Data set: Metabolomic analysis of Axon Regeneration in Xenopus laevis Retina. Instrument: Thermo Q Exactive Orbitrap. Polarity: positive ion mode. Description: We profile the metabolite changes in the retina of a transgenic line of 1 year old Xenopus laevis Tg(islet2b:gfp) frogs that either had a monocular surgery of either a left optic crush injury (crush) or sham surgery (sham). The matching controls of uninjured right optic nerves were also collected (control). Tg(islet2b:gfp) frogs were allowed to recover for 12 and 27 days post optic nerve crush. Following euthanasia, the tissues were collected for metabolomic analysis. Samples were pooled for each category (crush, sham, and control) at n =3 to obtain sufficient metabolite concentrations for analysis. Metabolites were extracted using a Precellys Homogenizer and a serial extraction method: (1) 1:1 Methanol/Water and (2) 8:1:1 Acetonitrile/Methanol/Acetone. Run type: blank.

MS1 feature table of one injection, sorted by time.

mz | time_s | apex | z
144.9820 | 362 | 5.9e4 | -
106.0459 | 362 | 5.3e4 | -
79.9903 | 362 | 5.1e4 | -
215.1251 | 365 | 1.2e5 | -
74.0970 | 366 | 4.5e5 | -
105.0426 | 366 | 4.3e5 | -
284.3306 | 374 | 3.4e5 | 1
113.1075 | 374 | 1.7e5 | -
104.1073 | 374 | 9.8e4 | 1
83.0609 | 374 | 8.9e4 | -
79.9903 | 374 | 6.1e4 | -
144.9820 | 374 | 5.1e4 | -
111.0919 | 374 | 4.2e4 | 1
105.0426 | 375 | 4.1e5 | 1
203.2228 | 378 | 1.8e5 | 1
232.1152 | 378 | 8.1e4 | 1
104.1073 | 378 | 1.0e5 | -
83.0609 | 378 | 7.1e4 | -
79.9903 | 378 | 6.1e4 | -
74.0970 | 380 | 1.9e5 | -
113.1075 | 383 | 1.1e5 | -
215.1252 | 383 | 1.0e5 | 1
144.9820 | 383 | 6.6e4 | -
256.2994 | 383 | 5.5e4 | 1
263.0885 | 383 | 4.1e4 | 1
127.1230 | 383 | 3.6e4 | 1
105.0426 | 384 | 1.3e5 | -
105.0427 | 385 | 8.6e4 | -
217.1044 | 389 | 8.9e4 | 1
263.0885 | 389 | 5.6e4 | -
127.1230 | 389 | 5.3e4 | -
298.3099 | 389 | 4.3e4 | -
279.0929 | 389 | 4.3e4 | -
125.1074 | 389 | 4.2e4 | 1
226.9511 | 389 | 3.9e4 | -
74.0970 | 390 | 2.0e5 | -
104.1073 | 391 | 5.1e4 | -
83.0609 | 391 | 3.9e4 | -
79.9903 | 391 | 3.7e4 | -
337.1457 | 393 | 1.0e5 | 1
144.9820 | 393 | 7.7e4 | -
255.1562 | 393 | 5.1e4 | 1
304.2993 | 393 | 3.9e4 | -
332.3305 | 393 | 3.6e4 | -
83.0609 | 395 | 8.2e4 | -
104.1073 | 395 | 7.1e4 | 1
79.9903 | 395 | 5.9e4 | -
106.0460 | 395 | 5.5e4 | -
105.0426 | 397 | 2.3e5 | -
74.0970 | 405 | 4.7e5 | 1
83.0609 | 405 | 5.8e4 | -
104.1073 | 405 | 5.3e4 | -
74.0970 | 407 | 5.1e5 | 1
79.9903 | 407 | 4.2e4 | -
273.1667 | 409 | 5.1e5 | 1
284.3307 | 409 | 4.4e5 | 1
203.2228 | 409 | 1.4e5 | 1
215.1252 | 409 | 1.4e5 | 1
337.1458 | 409 | 1.3e5 | 1
313.1980 | 409 | 1.2e5 | 1
232.1152 | 409 | 1.0e5 | 1
217.1044 | 409 | 9.1e4 | 1
256.2994 | 409 | 7.1e4 | 1
331.2085 | 409 | 7.1e4 | 1
144.9820 | 409 | 6.6e4 | 1
127.1230 | 409 | 6.5e4 | 1
255.1563 | 409 | 5.6e4 | 1
263.0885 | 409 | 5.5e4 | 1
271.1511 | 409 | 4.6e4 | 1
125.1074 | 409 | 4.4e4 | 1
146.1650 | 409 | 4.2e4 | 1
279.0929 | 409 | 4.2e4 | -
261.1305 | 409 | 4.1e4 | 1
196.2058 | 409 | 4.0e4 | 1
298.3100 | 409 | 3.6e4 | 1
226.9511 | 409 | 3.6e4 | -
113.1075 | 410 | 1.5e5 | 1
74.0970 | 413 | 4.3e5 | 1
273.1667 | 415 | 3.7e5 | -
113.1075 | 415 | 1.9e5 | -
215.1252 | 415 | 9.3e4 | -
217.1044 | 415 | 5.9e4 | -
111.0919 | 415 | 4.7e4 | 1
83.0609 | 415 | 9.4e4 | -
104.1073 | 415 | 8.8e4 | 1
79.9903 | 415 | 7.1e4 | 1
102.1281 | 415 | 3.6e4 | 1
74.0970 | 418 | 3.0e5 | -
105.0426 | 424 | 3.3e5 | 1
284.3306 | 424 | 1.4e5 | -
215.1251 | 424 | 7.2e4 | 1
337.1457 | 424 | 5.8e4 | 1
232.1152 | 424 | 4.9e4 | -
203.2228 | 424 | 3.8e4 | -
144.9820 | 429 | 4.7e4 | -
273.1667 | 430 | 4.1e5 | 1
284.3306 | 430 | 3.0e5 | 1
215.1251 | 430 | 1.3e5 | 1
337.1457 | 430 | 1.2e5 | 1
313.1979 | 430 | 1.1e5 | 1
